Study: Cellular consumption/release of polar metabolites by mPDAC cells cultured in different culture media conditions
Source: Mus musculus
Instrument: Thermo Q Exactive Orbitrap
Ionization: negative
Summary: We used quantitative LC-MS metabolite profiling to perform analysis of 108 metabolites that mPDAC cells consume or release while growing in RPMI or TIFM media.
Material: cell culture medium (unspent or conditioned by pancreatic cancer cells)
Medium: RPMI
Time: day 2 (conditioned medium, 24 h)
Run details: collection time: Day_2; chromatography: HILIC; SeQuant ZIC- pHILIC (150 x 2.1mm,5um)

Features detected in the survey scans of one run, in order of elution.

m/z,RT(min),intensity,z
143.109,10.00,2.2e4,-
94.984,10.02,1.2e5,-
132.044,10.02,7.6e4,-
263.102,10.02,4.5e4,-
431.050,10.02,4.1e4,-
167.036,10.02,2.3e4,-
264.922,10.02,2.1e4,-
114.020,10.04,2.0e5,-
127.008,10.04,1.6e5,-
131.042,10.04,8.6e4,-
176.058,10.04,4.9e4,-
275.120,10.04,4.0e4,-
163.036,10.04,3.4e4,-
180.118,10.04,3.2e4,-
111.009,10.04,2.8e4,-
178.468,10.04,2.0e4,-
281.049,10.06,1.0e5,-
145.052,10.06,8.2e4,-
153.029,10.06,7.5e4,-
197.086,10.06,6.4e4,-
341.112,10.06,4.2e4,-
210.995,10.06,3.9e4,-
317.132,10.06,3.9e4,-
307.010,10.06,3.4e4,-
323.101,10.06,3.0e4,-
97.583,10.06,2.2e4,-
463.911,10.06,2.2e4,-
185.219,10.06,2.1e4,-
301.978,10.08,1.8e5,1
132.924,10.08,6.5e4,-
150.088,10.08,5.5e4,-
124.041,10.08,4.4e4,-
135.046,10.08,3.6e4,-
299.975,10.08,3.5e4,-
105.003,10.08,3.2e4,-
123.057,10.08,3.0e4,-
123.990,10.08,2.7e4,-
404.953,10.08,2.6e4,-
422.963,10.08,2.5e4,-
292.202,10.08,2.1e4,-
95.985,10.08,2.1e4,-
188.058,10.10,1.7e5,-
166.064,10.10,4.8e4,-
306.013,10.10,4.7e4,-
166.027,10.10,3.8e4,-
141.020,10.10,3.1e4,-
375.146,10.10,3.0e4,-
309.027,10.10,3.0e4,-
668.130,10.10,2.6e4,-
172.971,10.10,2.6e4,-
196.078,10.10,2.2e4,-
378.957,10.12,2.2e5,1
302.975,10.12,1.7e5,-
369.048,10.12,6.4e4,-
382.991,10.12,5.5e4,-
177.071,10.12,4.7e4,-
104.055,10.12,3.2e4,-
456.934,10.12,3.0e4,-
447.025,10.12,2.4e4,-
297.975,10.12,2.4e4,-
94.994,10.12,2.3e4,-
232.977,10.12,2.2e4,-
209.936,10.14,1.3e5,-
82.030,10.14,9.9e4,-
364.892,10.14,3.0e4,-
298.992,10.14,2.3e4,-
319.030,10.16,2.2e5,-
286.914,10.16,2.0e5,-
116.929,10.16,1.3e5,-
212.930,10.16,3.5e4,-
317.003,10.16,3.2e4,-
142.918,10.16,3.2e4,-
184.969,10.16,2.6e4,-
156.945,10.16,2.6e4,-
370.871,10.16,1.9e4,-
311.904,10.16,1.9e4,-
270.105,10.18,1.3e5,-
310.904,10.18,1.2e5,-
94.978,10.18,1.2e5,-
233.926,10.18,9.4e4,-
288.911,10.18,8.8e4,-
258.984,10.18,7.4e4,-
234.923,10.18,5.9e4,-
236.955,10.18,5.5e4,-
166.959,10.18,3.7e4,-
268.903,10.18,3.0e4,-
196.905,10.18,2.9e4,-
243.064,10.18,2.2e4,-
321.026,10.18,2.1e4,-
170.084,10.18,2.0e4,-
192.913,10.18,2.0e4,-
100.041,10.20,1.4e5,-
138.060,10.20,5.5e4,-
94.990,10.20,5.5e4,-
324.046,10.20,5.1e4,-
94.972,10.20,5.1e4,-
115.004,10.20,4.9e4,-
188.941,10.20,4.3e4,-
292.893,10.20,4.1e4,-
287.914,10.20,4.1e4,-
175.062,10.20,3.7e4,-
80.917,10.20,3.4e4,-
397.007,10.20,3.4e4,-
207.038,10.20,2.8e4,-
194.942,10.20,2.2e4,-
227.079,10.20,2.0e4,-
313.933,10.22,9.2e4,-
260.982,10.22,6.0e4,-
77.015,10.22,5.4e4,-
211.933,10.22,5.2e4,-
336.901,10.22,4.8e4,-
277.966,10.22,3.4e4,-
155.948,10.22,3.4e4,-
237.952,10.22,3.3e4,-
122.969,10.22,3.1e4,-
265.085,10.22,3.1e4,-
144.031,10.22,2.5e4,-
141.020,10.22,2.4e4,-
298.916,10.22,2.3e4,-
355.981,10.24,1.1e5,-
225.112,10.24,6.1e4,-
280.008,10.24,5.0e4,-
256.097,10.24,4.6e4,-
135.031,10.24,3.7e4,-
91.031,10.24,3.3e4,-
140.920,10.24,3.1e4,-
320.030,10.24,3.1e4,-
257.048,10.24,2.9e4,-
201.115,10.24,2.3e4,-
275.098,10.24,2.2e4,-
169.021,10.24,2.1e4,-
282.012,10.26,2.1e5,1
358.991,10.26,1.6e5,1
283.010,10.26,1.3e5,-
280.000,10.26,9.4e4,-
293.131,10.26,5.9e4,-
185.024,10.26,5.2e4,-
238.129,10.26,5.0e4,-
290.121,10.26,4.4e4,-
147.039,10.26,4.1e4,-
424.016,10.26,3.6e4,-
323.991,10.26,3.0e4,-
107.049,10.26,3.0e4,-
247.992,10.26,2.6e4,-
234.993,10.26,2.4e4,-
311.171,10.26,2.3e4,-
179.036,10.26,2.3e4,-
279.001,10.28,1.3e5,-
106.043,10.28,1.1e5,-
234.072,10.28,6.2e4,-
293.178,10.28,5.2e4,-
237.082,10.28,5.0e4,-
411.093,10.28,3.9e4,-
182.014,10.28,3.7e4,-
340.980,10.28,3.5e4,-
109.050,10.28,3.5e4,-
201.101,10.28,2.6e4,-
341.000,10.28,2.3e4,-
116.961,10.28,2.2e4,-
128.998,10.28,2.2e4,-
316.112,10.30,1.8e5,-
249.998,10.30,1.2e5,-
203.035,10.30,4.8e4,-
104.032,10.30,4.8e4,-
177.042,10.30,4.4e4,-
172.021,10.30,3.8e4,-
200.025,10.30,3.7e4,-
150.024,10.32,2.0e5,-
208.085,10.32,8.6e4,-
237.007,10.32,8.3e4,-
306.079,10.32,8.3e4,-
290.139,10.32,7.7e4,-
334.102,10.32,5.3e4,-
354.083,10.32,5.1e4,-
188.094,10.32,4.8e4,-
78.036,10.32,3.4e4,-
171.068,10.32,2.6e4,-
106.041,10.32,2.3e4,-
200.058,10.32,2.3e4,-
219.067,10.34,1.5e5,-
397.991,10.34,8.9e4,-
75.029,10.34,6.0e4,-
291.050,10.34,2.7e4,-
301.056,10.34,2.5e4,-
159.067,10.34,2.3e4,-
403.008,10.36,2.3e5,-
317.098,10.36,1.5e5,-
266.942,10.36,1.0e5,-
381.102,10.36,5.9e4,-
324.027,10.36,5.5e4,-
160.063,10.36,4.3e4,-
216.295,10.36,3.6e4,-
276.714,10.36,3.0e4,-
144.137,10.36,2.9e4,-
261.048,10.36,2.6e4,-
77.029,10.36,2.6e4,-
156.068,10.36,2.5e4,-
170.998,10.38,2.2e5,-
152.061,10.38,2.1e5,-
326.112,10.38,1.4e5,-
